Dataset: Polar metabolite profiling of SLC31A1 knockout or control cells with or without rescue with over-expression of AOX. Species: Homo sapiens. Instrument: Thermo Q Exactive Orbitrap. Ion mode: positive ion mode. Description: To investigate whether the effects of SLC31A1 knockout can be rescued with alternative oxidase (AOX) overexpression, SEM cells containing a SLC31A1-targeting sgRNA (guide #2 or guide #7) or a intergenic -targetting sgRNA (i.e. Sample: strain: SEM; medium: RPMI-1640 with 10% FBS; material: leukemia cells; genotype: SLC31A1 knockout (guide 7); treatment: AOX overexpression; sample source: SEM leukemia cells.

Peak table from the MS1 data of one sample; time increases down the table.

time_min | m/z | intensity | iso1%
19.40 | 144.066 | 2.7e4 | -
19.45 | 322.878 | 3.4e4 | -
19.45 | 214.091 | 2.7e4 | -
19.48 | 284.920 | 2.5e4 | -
19.51 | 226.180 | 1.1e5 | -
19.53 | 240.931 | 2.6e4 | -
19.59 | 241.155 | 3.8e4 | -
19.59 | 130.050 | 3.8e4 | -
19.61 | 316.870 | 2.9e4 | -
19.64 | 404.824 | 2.8e4 | -
19.64 | 162.076 | 2.7e4 | -
19.72 | 338.852 | 2.8e4 | -
19.74 | 382.843 | 2.7e4 | -
19.77 | 85.076 | 3.7e4 | -
19.79 | 213.099 | 4.1e4 | -
19.79 | 394.846 | 3.6e4 | -
19.79 | 240.143 | 2.7e4 | -
19.82 | 128.951 | 2.4e4 | -
19.85 | 378.872 | 8.4e4 | 15
19.85 | 123.040 | 6.8e4 | -
19.85 | 194.085 | 3.0e4 | -
19.85 | 172.116 | 2.6e4 | -
19.87 | 143.040 | 2.7e5 | -
19.87 | 218.949 | 9.8e4 | -
19.87 | 244.191 | 7.9e4 | -
19.87 | 300.896 | 4.3e4 | -
19.87 | 462.856 | 2.6e4 | -
19.87 | 256.984 | 2.5e4 | -
19.90 | 186.944 | 4.3e4 | -
19.92 | 119.040 | 7.4e4 | -
19.92 | 460.821 | 3.3e4 | -
19.92 | 120.024 | 3.2e4 | -
19.92 | 202.922 | 3.1e4 | -
19.92 | 216.011 | 2.8e4 | -
19.95 | 239.139 | 1.7e5 | -
19.95 | 296.925 | 1.7e5 | -
19.95 | 164.067 | 1.4e5 | 11
19.95 | 172.133 | 8.2e4 | -
19.95 | 312.900 | 7.2e4 | -
19.95 | 219.983 | 4.9e4 | -
19.95 | 400.855 | 3.9e4 | -
19.95 | 164.930 | 3.8e4 | -
19.95 | 360.864 | 3.4e4 | -
19.95 | 102.013 | 3.4e4 | -
19.95 | 340.915 | 2.9e4 | -
19.95 | 440.874 | 2.8e4 | -
19.95 | 297.925 | 2.6e4 | -
19.95 | 544.805 | 2.5e4 | -
19.95 | 142.948 | 2.4e4 | -
19.98 | 161.050 | 3.2e5 | 4
19.98 | 146.081 | 1.4e5 | -
19.98 | 221.017 | 8.4e4 | -
19.98 | 438.839 | 7.6e4 | 19
19.98 | 198.001 | 6.8e4 | -
19.98 | 239.028 | 6.7e4 | -
19.98 | 190.108 | 3.9e4 | -
19.98 | 378.899 | 3.2e4 | -
19.98 | 444.846 | 3.1e4 | -
19.98 | 298.994 | 2.7e4 | -
19.98 | 293.989 | 2.5e4 | -
